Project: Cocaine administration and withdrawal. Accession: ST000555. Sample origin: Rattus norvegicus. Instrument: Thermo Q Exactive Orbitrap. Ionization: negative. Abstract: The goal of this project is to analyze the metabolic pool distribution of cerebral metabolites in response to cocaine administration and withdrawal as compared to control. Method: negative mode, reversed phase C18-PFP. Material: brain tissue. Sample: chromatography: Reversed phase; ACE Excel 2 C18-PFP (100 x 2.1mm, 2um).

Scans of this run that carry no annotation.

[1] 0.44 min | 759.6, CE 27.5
No.	Peak m/z	relative abundance
1	663.3	5
2	678.0	17
3	700.4	6
4	712.4	12
5	713.2	62
6	723.0	9
7	723.8	6
8	737.4	7
9	740.9	100
10	741.7	61

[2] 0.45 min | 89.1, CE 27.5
No.	Peak m/z	relative abundance
1	87.8	10
2	88.9	100

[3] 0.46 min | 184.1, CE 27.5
No.	Peak m/z	relative abundance
1	68.9	18
2	88.9	54
3	123.1	15
4	125.2	12
5	139.1	100
6	140.1	13
7	141.0	44
8	164.9	64
9	167.1	22
10	174.9	12

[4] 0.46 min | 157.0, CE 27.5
No.	Peak m/z	relative abundance
1	70.8	2
2	111.2	2
3	113.0	7
4	139.0	3
5	157.0	100

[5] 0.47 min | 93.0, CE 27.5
No.	Peak m/z	relative abundance
1	93.0	100

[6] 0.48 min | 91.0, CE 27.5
No.	Peak m/z	relative abundance
1	59.0	5
2	71.0	8
3	89.0	2
4	91.0	100

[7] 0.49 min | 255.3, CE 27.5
No.	Peak m/z	relative abundance
1	132.9	6
2	183.1	4
3	185.0	7
4	210.1	3
5	211.1	17
6	232.9	3
7	236.0	9
8	236.9	100
9	237.9	18
10	255.2	45

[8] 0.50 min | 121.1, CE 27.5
No.	Peak m/z	relative abundance
1	77.0	4
2	121.0	100

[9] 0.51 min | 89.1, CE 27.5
No.	Peak m/z	relative abundance
1	70.9	1
2	89.0	100

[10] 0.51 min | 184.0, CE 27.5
No.	Peak m/z	relative abundance
1	57.0	17
2	89.0	61
3	92.9	19
4	112.9	16
5	125.0	19
6	139.0	100
7	140.1	16
8	155.0	22
9	165.0	73
10	166.0	23

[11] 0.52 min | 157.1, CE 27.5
No.	Peak m/z	relative abundance
1	58.9	1
2	87.0	1
3	100.9	1
4	111.0	1
5	112.9	10
6	126.2	1
7	128.1	1
8	138.3	1
9	139.0	5
10	157.1	100

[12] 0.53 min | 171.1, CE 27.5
No.	Peak m/z	relative abundance
1	108.9	3
2	111.2	2
3	124.9	6
4	127.0	32
5	128.0	8
6	138.0	2
7	140.0	2
8	152.0	9
9	153.1	20
10	171.0	100

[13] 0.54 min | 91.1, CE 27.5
No.	Peak m/z	relative abundance
1	59.1	7
2	71.0	9
3	88.9	4
4	91.0	100

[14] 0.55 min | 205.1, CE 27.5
No.	Peak m/z	relative abundance
1	125.0	100
2	161.0	3
3	187.0	72
4	187.9	2

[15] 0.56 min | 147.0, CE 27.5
No.	Peak m/z	relative abundance
1	128.9	100
2	147.0	4

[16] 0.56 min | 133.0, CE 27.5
No.	Peak m/z	relative abundance
1	71.0	2
2	86.9	1
3	115.0	52
4	132.9	100

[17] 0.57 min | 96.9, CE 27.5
No.	Peak m/z	relative abundance
1	79.0	1
2	97.0	100

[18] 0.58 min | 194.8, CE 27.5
No.	Peak m/z	relative abundance
1	96.9	3
2	177.0	100

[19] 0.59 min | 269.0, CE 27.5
No.	Peak m/z	relative abundance
1	170.9	100
2	251.0	3

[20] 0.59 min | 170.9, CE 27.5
No.	Peak m/z	relative abundance
1	78.9	100
2	152.9	3
3	170.8	6

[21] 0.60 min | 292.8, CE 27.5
No.	Peak m/z	relative abundance
1	194.9	100

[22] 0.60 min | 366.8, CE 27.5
No.	Peak m/z	relative abundance
1	268.9	100

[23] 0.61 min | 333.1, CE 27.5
No.	Peak m/z	relative abundance
1	152.9	100
2	153.9	2
3	170.8	2
4	241.0	65
5	242.0	4

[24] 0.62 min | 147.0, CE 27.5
No.	Peak m/z	relative abundance
1	102.1	3
2	128.0	100
3	129.0	8
4	146.9	7

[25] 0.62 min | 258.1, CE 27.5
No.	Peak m/z	relative abundance
1	171.0	100
2	239.0	6

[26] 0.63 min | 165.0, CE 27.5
No.	Peak m/z	relative abundance
1	75.0	7
2	85.0	3
3	129.0	36
4	147.0	100
5	165.0	10

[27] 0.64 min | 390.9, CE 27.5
No.	Peak m/z	relative abundance
1	124.0	3
2	195.0	87
3	243.0	6
4	244.0	4
5	271.1	3
6	331.8	2
7	333.1	100

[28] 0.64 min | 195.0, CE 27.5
No.	Peak m/z	relative abundance
1	75.0	2
2	98.9	5
3	128.9	100
4	158.9	15
5	176.9	35

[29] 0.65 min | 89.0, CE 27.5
No.	Peak m/z	relative abundance
1	88.0	7
2	89.0	100

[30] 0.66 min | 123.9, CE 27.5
No.	Peak m/z	relative abundance
1	123.9	100

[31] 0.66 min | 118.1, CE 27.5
No.	Peak m/z	relative abundance
1	73.9	7
2	118.1	100

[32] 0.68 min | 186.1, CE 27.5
No.	Peak m/z	relative abundance
1	91.1	24
2	92.0	27
3	93.0	21
4	117.9	26
5	124.0	45
6	147.0	49
7	148.0	37
8	166.0	54
9	167.0	100
10	168.0	46

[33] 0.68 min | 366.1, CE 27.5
No.	Peak m/z	relative abundance
1	143.0	5
2	161.0	5
3	179.0	100
4	180.0	4
5	183.9	4
6	184.9	19
7	186.1	25
8	276.0	7
9	304.9	4
10	305.9	5

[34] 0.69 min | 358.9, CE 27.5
No.	Peak m/z	relative abundance
1	219.0	19
2	220.9	21
3	239.0	28
4	241.9	32
5	272.8	41
6	274.0	100
7	274.9	17
8	313.9	21
9	315.1	24
10	341.1	21

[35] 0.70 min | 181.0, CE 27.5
No.	Peak m/z	relative abundance
1	89.0	43
2	101.1	59
3	113.0	17
4	115.0	14
5	118.9	53
6	130.9	19
7	142.9	18
8	148.9	17
9	162.0	23
10	163.0	100

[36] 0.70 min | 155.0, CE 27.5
No.	Peak m/z	relative abundance
1	109.0	35
2	136.2	4
3	137.1	8
4	155.0	100

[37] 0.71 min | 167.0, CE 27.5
No.	Peak m/z	relative abundance
1	123.3	2
2	123.9	32
3	166.9	100

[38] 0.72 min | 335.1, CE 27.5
No.	Peak m/z	relative abundance
1	167.1	100

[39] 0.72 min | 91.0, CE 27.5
No.	Peak m/z	relative abundance
1	59.1	2
2	71.1	3
3	89.0	4
4	91.1	100

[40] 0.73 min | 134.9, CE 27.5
No.	Peak m/z	relative abundance
1	90.9	100
2	106.1	3
3	107.0	3
4	135.0	7

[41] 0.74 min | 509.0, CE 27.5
No.	Peak m/z	relative abundance
1	166.9	100

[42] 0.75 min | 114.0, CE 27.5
No.	Peak m/z	relative abundance
1	114.0	100

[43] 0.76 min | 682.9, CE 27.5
No.	Peak m/z	relative abundance
1	221.1	8
2	280.8	3
3	323.1	7
4	340.9	100
5	502.6	6
6	520.9	2
7	592.7	3
8	622.5	4
9	623.1	6

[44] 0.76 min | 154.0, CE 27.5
No.	Peak m/z	relative abundance
1	93.0	2
2	108.0	1
3	109.1	2
4	110.1	2
5	118.0	1
6	135.9	20
7	137.0	20
8	153.9	100

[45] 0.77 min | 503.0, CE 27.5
No.	Peak m/z	relative abundance
1	179.0	12
2	221.1	22
3	262.8	15
4	280.9	30
5	400.6	2
6	425.0	100
7	443.1	3
8	467.1	5
9	484.4	7
10	485.0	59

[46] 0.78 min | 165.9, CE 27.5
No.	Peak m/z	relative abundance
1	80.9	1
2	92.9	1
3	102.1	2
4	106.9	8
5	121.0	2
6	122.0	1
7	123.9	17
8	147.0	1
9	149.0	2
10	165.9	100

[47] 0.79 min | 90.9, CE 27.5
No.	Peak m/z	relative abundance
1	59.0	3
2	71.0	4
3	89.0	3
4	90.9	100

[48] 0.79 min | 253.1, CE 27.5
No.	Peak m/z	relative abundance
1	89.0	27
2	91.1	12
3	101.0	40
4	113.1	29
5	119.0	38
6	131.0	15
7	143.0	43
8	150.9	14
9	161.0	51
10	179.0	100

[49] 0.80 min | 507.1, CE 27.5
No.	Peak m/z	relative abundance
1	253.1	100

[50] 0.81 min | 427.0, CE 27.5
No.	Peak m/z	relative abundance
1	131.0	4
2	173.2	100

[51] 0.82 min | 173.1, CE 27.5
No.	Peak m/z	relative abundance
1	129.0	3
2	131.0	100
3	155.1	7
4	156.1	2
5	173.0	33

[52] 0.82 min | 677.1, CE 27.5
No.	Peak m/z	relative abundance
1	221.1	2
2	281.0	4
3	323.1	3
4	340.9	28
5	383.1	3
6	425.1	17
7	484.9	6
8	503.1	100

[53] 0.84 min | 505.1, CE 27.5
No.	Peak m/z	relative abundance
1	160.9	9
2	178.9	38
3	179.9	17
4	221.0	10
5	323.1	23
6	324.1	43
7	340.9	58
8	342.0	100
9	426.0	37
10	486.0	9

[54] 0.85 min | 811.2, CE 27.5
No.	Peak m/z	relative abundance
1	304.3	6
2	305.1	30
3	306.1	9
4	307.2	100
5	424.1	13
6	426.6	8
7	435.3	17
8	487.1	19
9	731.5	21
10	767.3	17

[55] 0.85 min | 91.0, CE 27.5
No.	Peak m/z	relative abundance
1	59.1	7
2	70.9	8
3	89.0	4
4	91.0	100

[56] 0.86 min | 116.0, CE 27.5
No.	Peak m/z	relative abundance
1	116.2	100

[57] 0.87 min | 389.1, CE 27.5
No.	Peak m/z	relative abundance
1	122.0	2
2	165.0	56
3	285.0	36
4	328.1	16
5	372.1	100

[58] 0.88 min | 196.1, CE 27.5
No.	Peak m/z	relative abundance
1	59.0	3
2	110.0	6
3	129.0	5
4	134.1	30
5	152.0	6
6	153.9	100
7	164.9	6
8	177.1	3
9	178.0	16
10	196.0	3

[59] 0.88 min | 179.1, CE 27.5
No.	Peak m/z	relative abundance
1	135.9	33
2	137.0	2
3	143.0	1
4	150.1	1
5	150.9	5
6	160.9	3
7	178.9	100

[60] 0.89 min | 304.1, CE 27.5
No.	Peak m/z	relative abundance
1	96.9	3
2	109.9	100
3	148.1	3
4	176.0	6
5	193.0	4
6	206.1	18
7	224.0	11

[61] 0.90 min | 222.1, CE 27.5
No.	Peak m/z	relative abundance
1	63.9	5
2	78.9	98
3	142.1	4
4	177.1	10
5	178.0	7
6	180.0	100
7	181.0	3
8	194.1	3
9	203.1	3
10	204.1	6

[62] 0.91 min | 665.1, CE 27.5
No.	Peak m/z	relative abundance
1	304.0	7
2	341.0	41
3	383.1	20
4	424.2	8
5	424.8	31
6	443.2	5
7	503.0	14
8	587.0	58
9	604.6	6
10	647.0	100

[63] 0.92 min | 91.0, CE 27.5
No.	Peak m/z	relative abundance
1	59.0	7
2	71.0	9
3	89.0	4
4	91.1	100

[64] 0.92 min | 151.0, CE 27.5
No.	Peak m/z	relative abundance
1	107.9	4
2	150.9	100

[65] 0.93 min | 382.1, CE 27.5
No.	Peak m/z	relative abundance
1	115.0	5
2	134.0	13
3	206.0	100
4	207.1	8
5	232.0	3
6	250.0	32
7	251.1	3
8	266.1	15
9	364.1	6

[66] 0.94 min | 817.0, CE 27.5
No.	Peak m/z	relative abundance
1	323.1	3
2	341.0	13
3	425.0	3
4	503.0	38
5	545.3	9
6	587.0	11
7	604.3	3
8	604.9	19
9	665.0	100

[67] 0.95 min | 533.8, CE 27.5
No.	Peak m/z	relative abundance
1	382.0	100

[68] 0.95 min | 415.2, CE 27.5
No.	Peak m/z	relative abundance
1	143.0	18
2	160.9	19
3	179.0	100
4	221.0	14
5	235.0	12
6	253.0	37
7	262.0	17
8	263.1	8
9	280.8	5
10	341.0	5

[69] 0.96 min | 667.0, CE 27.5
No.	Peak m/z	relative abundance
1	323.0	14
2	341.0	81
3	341.9	39
4	424.8	16
5	425.8	10
6	503.0	100
7	504.0	86
8	588.2	15
9	605.0	14
10	606.0	26

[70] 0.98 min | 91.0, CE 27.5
No.	Peak m/z	relative abundance
1	58.9	6
2	71.0	8
3	89.0	4
4	90.9	100

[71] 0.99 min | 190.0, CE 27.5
No.	Peak m/z	relative abundance
1	89.0	8
2	146.0	100

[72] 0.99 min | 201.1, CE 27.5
No.	Peak m/z	relative abundance
1	156.0	100

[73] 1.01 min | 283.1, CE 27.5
No.	Peak m/z	relative abundance
1	150.9	100
2	152.0	4

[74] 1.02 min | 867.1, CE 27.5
No.	Peak m/z	relative abundance
1	323.1	3
2	341.0	10
3	424.9	4
4	503.0	30
5	545.2	6
6	587.0	9
7	604.5	3
8	605.1	12
9	647.0	5
10	665.0	100

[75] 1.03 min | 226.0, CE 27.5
No.	Peak m/z	relative abundance
1	88.9	7
2	110.0	7
3	128.1	6
4	146.0	37
5	153.9	30
6	163.9	9
7	165.0	16
8	182.0	25
9	208.0	100
10	209.0	4

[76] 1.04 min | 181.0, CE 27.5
No.	Peak m/z	relative abundance
1	122.0	4
2	137.0	4
3	138.0	56
4	139.0	3
5	181.0	100

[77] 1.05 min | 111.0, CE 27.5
No.	Peak m/z	relative abundance
1	111.0	100

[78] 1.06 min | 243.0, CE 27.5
No.	Peak m/z	relative abundance
1	153.0	100
2	183.0	18

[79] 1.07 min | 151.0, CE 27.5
No.	Peak m/z	relative abundance
1	50.2	12
2	100.0	9
3	108.1	1
4	151.0	100

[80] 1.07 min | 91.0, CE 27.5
No.	Peak m/z	relative abundance
1	59.0	8
2	71.0	10
3	89.0	5
4	90.9	100

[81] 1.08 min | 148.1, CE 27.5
No.	Peak m/z	relative abundance
1	100.0	10
2	103.9	1
3	119.0	2
4	120.0	4
5	128.9	2
6	130.0	1
7	147.9	100

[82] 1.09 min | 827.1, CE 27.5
No.	Peak m/z	relative abundance
1	323.2	100
2	341.0	6
3	502.8	44
4	545.3	21
5	587.0	45
6	605.0	13
7	665.1	89
8	707.3	24
9	749.2	34
10	766.9	16

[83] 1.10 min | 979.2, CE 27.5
No.	Peak m/z	relative abundance
1	323.2	8
2	502.7	4
3	587.0	3
4	664.9	25
5	707.2	4
6	749.1	7
7	767.0	7
8	827.0	100
9	828.1	5
10	829.1	13

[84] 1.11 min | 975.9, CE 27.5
No.	Peak m/z	relative abundance
1	322.9	5
2	502.9	8
3	586.8	9
4	604.8	13
5	664.5	8
6	665.3	21
7	707.1	9
8	767.2	6
9	826.6	25
10	827.2	100

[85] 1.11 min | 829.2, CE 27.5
No.	Peak m/z	relative abundance
1	341.0	22
2	503.0	46
3	504.1	40
4	588.0	20
5	604.9	24
6	606.0	28
7	665.0	66
8	665.9	100
9	750.2	25
10	768.0	24

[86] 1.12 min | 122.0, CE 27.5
No.	Peak m/z	relative abundance
1	77.9	8
2	121.9	100

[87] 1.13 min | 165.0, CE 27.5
No.	Peak m/z	relative abundance
1	121.1	2
2	136.9	75
3	137.9	5
4	149.0	3
5	164.9	100

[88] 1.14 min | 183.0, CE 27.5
No.	Peak m/z	relative abundance
1	164.9	100

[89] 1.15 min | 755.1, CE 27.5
No.	Peak m/z	relative abundance
1	273.0	6
2	408.0	100
3	409.1	7
4	426.0	6
5	488.0	3
6	620.0	2
7	657.1	2

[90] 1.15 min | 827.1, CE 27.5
No.	Peak m/z	relative abundance
1	341.0	9
2	383.1	6
3	443.1	5
4	485.2	7
5	503.0	55
6	587.2	11
7	665.0	100
8	707.3	13
9	749.1	32
10	767.0	18

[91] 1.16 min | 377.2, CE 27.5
No.	Peak m/z	relative abundance
1	134.0	6
2	346.0	100
3	347.1	11

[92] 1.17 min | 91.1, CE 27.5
No.	Peak m/z	relative abundance
1	59.0	7
2	70.9	8
3	89.0	4
4	90.9	100

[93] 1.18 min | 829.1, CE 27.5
No.	Peak m/z	relative abundance
1	323.0	36
2	502.9	60
3	504.2	33
4	586.9	27
5	588.0	13
6	665.0	100
7	666.1	80
8	749.0	17
9	750.0	28
10	768.0	16

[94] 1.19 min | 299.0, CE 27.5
No.	Peak m/z	relative abundance
1	166.9	100

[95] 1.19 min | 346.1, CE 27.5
No.	Peak m/z	relative abundance
1	210.9	100

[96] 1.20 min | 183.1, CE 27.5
No.	Peak m/z	relative abundance
1	164.9	100

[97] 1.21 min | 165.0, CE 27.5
No.	Peak m/z	relative abundance
1	120.9	4
2	137.0	88
3	138.0	5
4	149.0	5
5	164.9	100

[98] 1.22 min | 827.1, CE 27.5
No.	Peak m/z	relative abundance
1	341.0	14
2	443.0	8
3	485.2	6
4	503.1	54
5	586.9	15
6	605.0	6
7	665.1	100
8	707.3	14
9	749.0	36
10	766.9	20

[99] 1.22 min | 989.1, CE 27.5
No.	Peak m/z	relative abundance
1	323.1	23
2	502.9	11
3	605.1	7
4	665.0	45
5	707.3	15
6	749.1	21
7	767.1	11
8	827.0	100
9	869.1	7
10	911.2	12

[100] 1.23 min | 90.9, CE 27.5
No.	Peak m/z	relative abundance
1	59.0	6
2	71.0	11
3	89.0	5
4	91.0	100
